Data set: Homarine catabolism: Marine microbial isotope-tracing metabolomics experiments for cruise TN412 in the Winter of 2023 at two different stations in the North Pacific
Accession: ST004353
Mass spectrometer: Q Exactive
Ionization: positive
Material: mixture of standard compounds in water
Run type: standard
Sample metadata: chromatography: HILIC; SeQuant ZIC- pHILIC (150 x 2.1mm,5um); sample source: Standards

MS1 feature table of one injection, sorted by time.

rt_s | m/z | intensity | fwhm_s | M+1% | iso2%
437 | 384.359 | 2.6e4 | 21 | - | -
438 | 140.082 | 2.2e5 | 4 | - | -
438 | 231.134 | 1.5e5 | 5 | - | -
438 | 117.066 | 1.2e5 | 4 | - | -
438 | 213.087 | 1.0e5 | 22 | - | -
438 | 166.123 | 1.0e5 | 5 | - | -
438 | 151.098 | 1.0e5 | 6 | - | -
438 | 89.072 | 9.3e4 | 4 | - | -
438 | 126.066 | 8.2e4 | 5 | - | -
438 | 207.062 | 7.9e4 | 30 | - | -
438 | 100.040 | 6.9e4 | 7 | - | -
438 | 149.082 | 6.5e4 | 7 | - | -
438 | 157.097 | 5.5e4 | 15 | - | -
438 | 122.060 | 4.4e4 | 11 | - | -
438 | 188.092 | 4.1e4 | 6 | - | -
438 | 108.056 | 4.0e4 | 11 | - | -
438 | 168.069 | 2.7e4 | 35 | - | -
438 | 99.092 | 2.6e4 | 8 | - | -
439 | 85.077 | 8.9e4 | 8 | - | -
439 | 217.089 | 4.6e4 | 29 | - | -
439 | 146.019 | 3.8e4 | 23 | - | -
439 | 199.169 | 4.1e4 | 14 | - | -
439 | 120.066 | 3.3e4 | 29 | - | -
440 | 103.059 | 2.1e5 | 34 | 14 | -
440 | 186.995 | 1.6e5 | 63 | - | -
440 | 158.081 | 6.2e4 | 26 | - | -
440 | 177.055 | 4.6e4 | 8 | - | -
440 | 417.012 | 4.2e4 | 14 | - | -
440 | 141.051 | 3.5e4 | 18 | - | -
440 | 310.311 | 3.0e4 | 4 | - | -
440 | 259.147 | 2.8e4 | 9 | - | -
441 | 292.998 | 1.2e5 | 34 | - | -
441 | 85.051 | 1.1e5 | 5 | - | -
441 | 335.158 | 4.8e4 | 25 | - | -
441 | 366.176 | 3.2e4 | 12 | - | -
442 | 358.091 | 8.3e4 | 39 | - | -
442 | 193.134 | 6.8e4 | 119 | - | -
442 | 272.020 | 4.2e4 | 33 | - | -
442 | 105.045 | 3.6e4 | 11 | - | -
443 | 376.981 | 1.3e5 | 41 | - | -
443 | 145.099 | 6.8e4 | 12 | - | -
443 | 270.148 | 3.8e4 | 10 | - | -
443 | 391.020 | 3.2e4 | 10 | - | -
444 | 173.011 | 1.0e5 | 13 | - | -
444 | 106.051 | 2.5e4 | 6 | - | -
445 | 148.061 | 1.7e5 | 16 | - | -
445 | 325.114 | 7.3e4 | 21 | - | -
445 | 146.106 | 6.6e4 | 13 | - | -
445 | 182.012 | 4.9e4 | 19 | - | -
445 | 340.348 | 4.0e4 | 31 | - | -
445 | 154.086 | 3.6e4 | 33 | - | -
445 | 171.138 | 3.2e4 | 45 | - | -
446 | 146.081 | 7.7e4 | 39 | - | -
446 | 114.055 | 5.7e4 | 21 | - | -
446 | 126.092 | 5.0e4 | 21 | - | -
446 | 115.095 | 4.1e4 | 6 | - | -
446 | 112.421 | 3.2e4 | 16 | - | -
447 | 110.072 | 2.2e5 | 4 | - | -
447 | 122.072 | 2.2e5 | 4 | - | -
447 | 140.082 | 1.6e5 | 13 | - | -
447 | 128.079 | 1.3e5 | 4 | - | -
447 | 195.088 | 6.9e4 | 32 | - | -
447 | 101.060 | 6.3e4 | 16 | - | -
447 | 112.051 | 4.8e4 | 9 | - | -
448 | 126.997 | 5.4e4 | 11 | - | -
448 | 311.009 | 5.2e4 | 21 | - | -
448 | 77.039 | 4.9e4 | 29 | - | -
449 | 422.111 | 1.9e5 | 16 | - | -
449 | 68.025 | 6.2e4 | 12 | - | -
449 | 340.155 | 2.6e5 | 14 | - | -
449 | 312.125 | 1.9e5 | 9 | - | -
449 | 168.099 | 7.6e4 | 11 | - | -
449 | 378.057 | 5.8e4 | 13 | - | -
449 | 124.042 | 5.4e4 | 11 | - | -
450 | 365.205 | 9.1e4 | 18 | - | -
450 | 126.704 | 4.1e4 | 6 | - | -
450 | 166.035 | 4.0e4 | 6 | - | -
450 | 60.056 | 3.7e4 | 20 | - | -
451 | 86.097 | 1.3e5 | 11 | - | -
451 | 126.702 | 9.9e4 | 13 | - | -
451 | 127.445 | 9.0e4 | 10 | - | -
451 | 159.030 | 5.2e4 | 29 | - | -
451 | 203.091 | 4.0e4 | 18 | - | -
452 | 435.107 | 2.1e5 | 14 | - | -
452 | 127.178 | 6.1e4 | 8 | - | -
452 | 140.107 | 4.1e4 | 9 | - | -
453 | 287.127 | 2.7e5 | 15 | - | -
453 | 287.163 | 1.4e5 | 7 | - | -
453 | 417.134 | 1.0e5 | 13 | - | -
453 | 312.010 | 7.3e4 | 10 | - | -
453 | 215.088 | 6.6e4 | 7 | - | -
453 | 230.125 | 5.7e4 | 13 | - | -
454 | 330.059 | 1.2e5 | 14 | - | -
454 | 100.113 | 1.1e5 | 127 | - | -
454 | 127.446 | 9.3e4 | 4 | - | -
454 | 391.098 | 7.3e4 | 7 | - | -
454 | 247.072 | 7.0e4 | 13 | - | -
454 | 158.081 | 6.5e4 | 16 | - | -
455 | 128.079 | 1.7e5 | 6 | - | -
455 | 245.117 | 1.6e5 | 14 | - | -
455 | 388.208 | 1.5e5 | 28 | - | -
455 | 246.038 | 8.9e4 | 10 | - | -
455 | 257.153 | 7.1e4 | 19 | - | -
455 | 405.076 | 6.4e4 | 7 | - | -
455 | 127.179 | 6.0e4 | 4 | - | -
456 | 185.063 | 2.5e5 | 14 | - | -
456 | 178.123 | 7.0e4 | 44 | - | -
456 | 228.232 | 4.0e4 | 8 | - | -
457 | 77.039 | 4.4e4 | 14 | - | -
458 | 152.047 | 6.1e4 | 35 | - | -
458 | 210.058 | 5.3e4 | 16 | - | -
458 | 329.280 | 5.1e4 | 14 | - | -
459 | 167.037 | 1.8e5 | 10 | - | -
459 | 352.197 | 6.9e4 | 31 | - | -
459 | 353.936 | 4.5e4 | 6 | - | -
459 | 290.269 | 4.1e4 | 9 | - | -
459 | 166.123 | 3.1e4 | 6 | - | -
459 | 199.169 | 4.0e4 | 8 | - | -
459 | 88.051 | 3.7e4 | 6 | - | -
459 | 157.097 | 3.5e4 | 5 | - | -
459 | 241.003 | 3.1e4 | 7 | - | -
460 | 230.248 | 3.6e4 | 9 | - | -
461 | 343.296 | 3.9e4 | 5 | - | -
461 | 84.064 | 3.3e4 | 5 | - | -
463 | 339.264 | 4.7e4 | 12 | - | -
463 | 256.166 | 3.4e4 | 9 | - | -
463 | 146.081 | 3.0e4 | 5 | - | -
464 | 329.121 | 1.3e5 | 21 | - | -
464 | 117.055 | 1.0e5 | 18 | - | -
464 | 383.400 | 4.5e4 | 13 | - | -
464 | 284.197 | 4.3e4 | 9 | - | -
464 | 112.175 | 4.0e4 | 6 | - | -
464 | 166.035 | 3.6e4 | 6 | - | -
464 | 252.109 | 3.6e4 | 8 | - | -
464 | 150.027 | 2.8e4 | 5 | - | -
465 | 324.165 | 9.9e4 | 41 | - | -
465 | 101.060 | 8.5e4 | 17 | - | -
465 | 116.107 | 4.4e4 | 11 | - | -
465 | 405.199 | 3.5e4 | 12 | - | -
465 | 111.067 | 3.4e4 | 5 | - | -
466 | 122.007 | 5.2e4 | 7 | - | -
467 | 297.049 | 4.2e4 | 9 | - | -
467 | 98.985 | 3.9e4 | 9 | - | -
467 | 199.181 | 3.2e4 | 10 | - | -
468 | 338.144 | 1.1e5 | 13 | - | -
468 | 358.931 | 7.2e4 | 23 | - | -
468 | 110.097 | 6.1e4 | 62 | - | -
468 | 343.100 | 4.9e4 | 12 | - | -
468 | 97.040 | 4.2e4 | 6 | - | -
468 | 296.919 | 4.1e4 | 4 | - | -
469 | 90.916 | 7.6e4 | 5 | - | -
469 | 124.014 | 3.8e4 | 9 | - | -
469 | 96.089 | 2.8e5 | 71 | - | -
469 | 113.110 | 1.6e5 | 18 | - | -
469 | 160.994 | 5.8e4 | 16 | - | -
470 | 284.295 | 7.7e4 | 19 | - | -
470 | 251.985 | 5.9e4 | 53 | - | -
470 | 106.050 | 3.6e4 | 9 | - | -
471 | 103.087 | 3.0e5 | 4 | - | -
471 | 168.946 | 2.3e5 | 11 | - | -
471 | 229.121 | 2.1e5 | 4 | - | -
471 | 100.040 | 1.6e5 | 13 | - | -
471 | 60.045 | 1.5e5 | 9 | - | -
471 | 233.114 | 1.4e5 | 3 | - | -
471 | 179.131 | 1.4e5 | 8 | - | -
471 | 217.108 | 1.1e5 | 10 | - | -
471 | 125.108 | 8.8e4 | 98 | - | -
471 | 115.123 | 8.7e4 | 8 | - | -
471 | 316.188 | 8.3e4 | 66 | - | -
472 | 144.982 | 2.3e5 | 83 | - | -
472 | 312.041 | 1.7e5 | 62 | - | -
472 | 194.118 | 1.3e5 | 179 | - | -
472 | 220.133 | 9.5e4 | 12 | - | -
472 | 104.969 | 8.6e4 | 13 | - | -
472 | 106.948 | 4.9e4 | 7 | - | -
473 | 119.992 | 3.1e5 | 14 | - | -
473 | 115.948 | 1.4e5 | 11 | - | -
473 | 178.384 | 1.2e5 | 12 | - | -
473 | 179.628 | 1.2e5 | 13 | - | -
473 | 357.002 | 1.2e5 | 5 | - | -
473 | 148.958 | 9.9e4 | 11 | - | -
473 | 136.994 | 8.7e4 | 14 | - | -
473 | 200.987 | 8.4e4 | 12 | - | -
473 | 166.975 | 4.7e4 | 18 | - | -
473 | 318.900 | 4.5e4 | 5 | - | -
473 | 228.232 | 4.2e4 | 8 | - | -
473 | 88.051 | 4.0e4 | 9 | - | -
474 | 100.937 | 1.9e5 | 15 | - | -
474 | 237.058 | 1.4e5 | 13 | - | -
474 | 212.033 | 9.7e4 | 28 | - | -
475 | 234.918 | 2.8e5 | 24 | - | -
475 | 163.981 | 2.1e5 | 14 | - | -
475 | 134.007 | 6.0e4 | 13 | - | -
475 | 360.324 | 5.2e4 | 16 | - | -
476 | 90.917 | 1.2e5 | 14 | - | -
477 | 122.072 | 2.8e5 | 4 | - | -
477 | 84.056 | 2.7e5 | 4 | - | -
477 | 113.071 | 1.6e5 | 5 | - | -
477 | 117.066 | 1.5e5 | 6 | - | -
477 | 274.910 | 1.4e5 | 17 | - | -
477 | 195.088 | 8.9e4 | 15 | - | -
478 | 128.107 | 7.8e4 | 75 | - | -
478 | 69.071 | 8.8e4 | 12 | - | -
478 | 210.058 | 5.5e4 | 21 | - | -
478 | 158.081 | 5.4e4 | 6 | - | -
479 | 382.083 | 2.2e5 | 14 | - | -
479 | 96.081 | 7.5e4 | 77 | - | -
479 | 180.159 | 6.5e4 | 15 | - | -
479 | 336.326 | 5.0e4 | 7 | - | -
480 | 113.110 | 1.5e5 | 39 | - | -
480 | 130.159 | 1.3e5 | 44 | - | -
480 | 176.066 | 1.0e5 | 11 | - | -
481 | 244.105 | 1.3e5 | 17 | - | -
481 | 216.058 | 9.3e4 | 13 | - | -
481 | 112.062 | 6.0e4 | 5 | - | -
481 | 193.134 | 6.0e4 | 12 | - | -
481 | 329.280 | 5.7e4 | 38 | - | -
482 | 135.028 | 1.1e5 | 8 | - | -
482 | 284.197 | 7.7e4 | 14 | - | -
482 | 282.030 | 6.0e4 | 16 | - | -
482 | 383.218 | 5.8e4 | 15 | - | -
482 | 152.047 | 5.1e4 | 38 | - | -
482 | 341.104 | 4.7e4 | 5 | - | -
482 | 222.020 | 4.5e4 | 6 | - | -
483 | 250.051 | 1.8e5 | 21 | - | -
483 | 203.368 | 1.0e5 | 13 | - | -
483 | 204.883 | 1.0e5 | 12 | - | -
483 | 315.158 | 8.0e4 | 13 | - | -
483 | 198.185 | 5.9e4 | 24 | - | -
483 | 274.274 | 5.3e4 | 4 | - | -
484 | 194.022 | 1.6e5 | 12 | - | -
484 | 145.050 | 1.2e5 | 18 | - | -
484 | 290.269 | 4.7e4 | 8 | - | -
485 | 400.039 | 2.2e5 | 12 | - | -
485 | 61.011 | 1.1e5 | 8 | - | -
485 | 324.077 | 6.8e4 | 15 | - | -
485 | 149.117 | 5.6e4 | 38 | - | -
485 | 60.082 | 4.6e4 | 5 | - | -
485 | 203.907 | 4.1e4 | 5 | - | -
486 | 136.022 | 8.2e4 | 113 | - | -
487 | 146.980 | 1.1e5 | 137 | - | -
487 | 234.015 | 6.5e4 | 13 | - | -
487 | 181.053 | 6.2e4 | 10 | - | -
487 | 141.113 | 4.3e4 | 35 | - | -
487 | 259.148 | 4.3e4 | 16 | - | -
487 | 227.173 | 4.0e4 | 11 | - | -
487 | 115.095 | 3.6e4 | 43 | - | -
487 | 143.081 | 3.3e4 | 15 | - | -
488 | 257.978 | 9.4e4 | 13 | - | -
488 | 323.950 | 7.4e4 | 8 | - | -
488 | 195.996 | 7.3e4 | 17 | - | -
488 | 429.074 | 5.7e4 | 12 | - | -
488 | 127.087 | 4.6e4 | 16 | - | -
488 | 405.200 | 3.9e4 | 51 | - | -
488 | 389.019 | 2.9e4 | 5 | - | -
488 | 412.983 | 1.0e5 | 6 | - | -
488 | 186.060 | 4.5e4 | 18 | - | -
488 | 126.092 | 3.7e4 | 9 | - | -
488 | 160.023 | 3.6e4 | 19 | - | -
489 | 445.165 | 1.3e5 | 16 | - | -
489 | 343.296 | 5.2e4 | 24 | - | -
489 | 130.086 | 5.0e4 | 25 | - | -
489 | 256.166 | 4.3e4 | 51 | - | -
489 | 392.288 | 4.1e4 | 8 | - | -
489 | 87.056 | 3.9e4 | 7 | - | -
489 | 126.053 | 3.2e4 | 7 | - | -
489 | 148.039 | 3.2e4 | 24 | - | -
489 | 111.805 | 3.0e4 | 6 | - | -
490 | 313.090 | 8.8e4 | 23 | - | -
490 | 77.039 | 4.5e4 | 25 | - | -
491 | 344.015 | 5.6e4 | 8 | - | -
491 | 117.102 | 4.0e4 | 44 | - | -
492 | 168.051 | 8.1e4 | 14 | - | -
492 | 216.067 | 4.5e4 | 14 | - | -
492 | 173.081 | 3.5e4 | 13 | - | -
493 | 222.970 | 1.2e5 | 13 | - | -
493 | 200.988 | 8.2e4 | 13 | - | -
493 | 149.019 | 4.4e4 | 9 | - | -
494 | 112.051 | 4.2e4 | 9 | - | -
494 | 257.267 | 3.9e4 | 45 | - | -
494 | 135.102 | 3.1e4 | 12 | - | -
495 | 99.056 | 1.2e5 | 7 | - | -
495 | 189.011 | 1.1e5 | 14 | - | -
495 | 115.123 | 7.4e4 | 31 | - | -
495 | 209.077 | 6.2e4 | 15 | - | -
495 | 163.075 | 4.6e4 | 11 | - | -
495 | 174.014 | 4.2e4 | 12 | - | -
495 | 147.003 | 3.0e4 | 13 | - | -
496 | 141.000 | 2.9e5 | 95 | - | -
496 | 87.045 | 2.0e5 | 17 | - | -
496 | 171.001 | 8.8e4 | 14 | - | -
496 | 116.107 | 5.1e4 | 15 | - | -
496 | 254.983 | 4.5e4 | 12 | - | -
496 | 244.952 | 4.3e4 | 9 | - | -
496 | 184.028 | 4.1e4 | 10 | - | -
496 | 144.077 | 3.9e4 | 38 | - | -
496 | 199.180 | 3.6e4 | 16 | - | -
496 | 85.051 | 2.9e4 | 20 | - | -
496 | 328.935 | 2.9e4 | 7 | - | -
496 | 102.034 | 2.8e4 | 6 | - | -
496 | 315.301 | 2.6e4 | 7 | - | -
497 | 284.295 | 8.0e4 | 75 | - | -
498 | 353.936 | 5.0e4 | 54 | - | -
498 | 160.097 | 3.4e4 | 23 | - | -
498 | 89.080 | 2.9e4 | 8 | - | -
498 | 310.311 | 2.7e4 | 14 | - | -
499 | 168.069 | 3.4e4 | 42 | - | -
499 | 172.110 | 2.5e4 | 7 | - | -
500 | 131.118 | 3.3e4 | 18 | - | -
501 | 308.134 | 2.1e5 | 24 | 20 | -
501 | 279.159 | 3.6e4 | 44 | - | -
502 | 138.043 | 2.2e5 | 14 | - | -
502 | 502.158 | 1.7e5 | 16 | - | -
502 | 228.232 | 4.7e4 | 35 | - | -
502 | 126.092 | 4.0e4 | 16 | - | -
502 | 419.016 | 3.7e4 | 8 | - | -
502 | 230.248 | 3.6e4 | 15 | - | -
502 | 153.139 | 2.6e4 | 6 | - | -
503 | 560.154 | 6.2e4 | 13 | - | -
503 | 315.159 | 3.1e4 | 11 | - | -
503 | 356.157 | 2.6e4 | 11 | - | -
504 | 313.052 | 1.6e5 | 14 | - | -
504 | 330.141 | 6.3e4 | 13 | - | -
504 | 336.165 | 6.3e4 | 11 | - | -
504 | 119.036 | 6.0e4 | 13 | - | -
504 | 202.992 | 5.4e4 | 17 | - | -
504 | 114.128 | 3.6e4 | 27 | - | -
504 | 109.102 | 3.0e4 | 12 | - | -
505 | 132.102 | 3.0e5 | 8 | - | -
505 | 93.041 | 6.9e4 | 44 | - | -
505 | 110.035 | 6.8e4 | 14 | - | -
505 | 397.034 | 4.8e4 | 5 | - | -
505 | 170.042 | 2.9e4 | 14 | - | -
506 | 314.146 | 2.1e5 | 15 | - | -
506 | 559.151 | 1.8e5 | 12 | - | -
506 | 327.141 | 1.5e5 | 16 | - | -
506 | 271.093 | 4.8e4 | 13 | - | -
506 | 270.085 | 3.3e4 | 14 | - | -
506 | 503.161 | 3.1e4 | 15 | - | -
506 | 252.967 | 3.0e4 | 5 | - | -
506 | 98.060 | 3.0e4 | 6 | - | -
506 | 84.064 | 2.8e4 | 27 | - | -
507 | 372.152 | 1.0e5 | 12 | - | -
507 | 159.028 | 1.0e5 | 17 | - | -
507 | 335.034 | 4.5e4 | 11 | - | -
507 | 257.153 | 4.2e4 | 24 | - | -
507 | 129.957 | 3.8e4 | 32 | - | -
507 | 198.124 | 3.3e4 | 12 | - | -
507 | 340.348 | 3.2e4 | 20 | - | -
507 | 215.164 | 3.1e4 | 8 | - | -
507 | 89.080 | 2.6e4 | 6 | - | -
508 | 222.113 | 4.5e4 | 16 | - | -
509 | 100.051 | 4.1e4 | 23 | - | -
509 | 60.082 | 2.6e4 | 15 | - | -
509 | 82.014 | 1.0e5 | 46 | - | -
509 | 107.061 | 2.6e4 | 11 | - | -
510 | 149.023 | 3.1e5 | 749 | - | -
510 | 192.024 | 8.8e4 | 22 | - | -
510 | 112.051 | 4.3e4 | 20 | - | -
510 | 111.805 | 4.0e4 | 27 | - | -
510 | 95.019 | 3.7e4 | 38 | - | -
510 | 297.989 | 3.2e4 | 13 | - | -
510 | 245.095 | 2.9e4 | 11 | - | -
510 | 120.066 | 2.8e4 | 10 | - | -
511 | 60.056 | 3.9e4 | 29 | - | -
512 | 96.089 | 2.6e5 | 172 | - | -
512 | 88.040 | 3.5e4 | 20 | - | -
512 | 392.288 | 3.2e4 | 19 | - | -
512 | 156.077 | 3.1e4 | 12 | - | -
512 | 173.082 | 2.8e4 | 11 | - | -
513 | 106.050 | 1.7e5 | 23 | - | -
513 | 140.082 | 1.5e5 | 17 | - | -
513 | 123.067 | 8.8e4 | 15 | - | -
513 | 126.066 | 7.0e4 | 9 | - | -
513 | 151.098 | 6.7e4 | 14 | - | -
513 | 163.098 | 4.7e4 | 18 | - | -
513 | 252.109 | 4.5e4 | 11 | - | -
513 | 193.109 | 4.4e4 | 9 | - | -
513 | 99.067 | 3.8e4 | 12 | - | -
513 | 161.082 | 3.8e4 | 7 | - | -
513 | 141.077 | 3.8e4 | 11 | - | -
513 | 182.093 | 3.7e4 | 11 | - | -
513 | 155.081 | 3.4e4 | 8 | - | -
513 | 165.077 | 3.4e4 | 9 | - | -
513 | 194.104 | 3.2e4 | 9 | - | -
513 | 154.086 | 3.1e4 | 19 | - | -
513 | 230.140 | 2.9e4 | 19 | - | -
514 | 177.055 | 5.4e4 | 47 | - | -
514 | 244.118 | 3.6e4 | 26 | - | -
514 | 313.996 | 3.1e4 | 25 | - | -
514 | 112.421 | 3.0e4 | 27 | - | -
515 | 108.056 | 5.1e4 | 15 | - | -
515 | 96.045 | 4.0e4 | 33 | - | -
515 | 235.101 | 3.8e4 | 15 | - | -
515 | 134.071 | 2.7e4 | 10 | - | -
516 | 196.097 | 1.0e5 | 11 | - | -
516 | 137.082 | 9.1e4 | 13 | - | -
516 | 136.087 | 6.5e4 | 8 | - | -
516 | 102.067 | 5.7e4 | 18 | - | -
516 | 216.095 | 3.8e4 | 11 | - | -
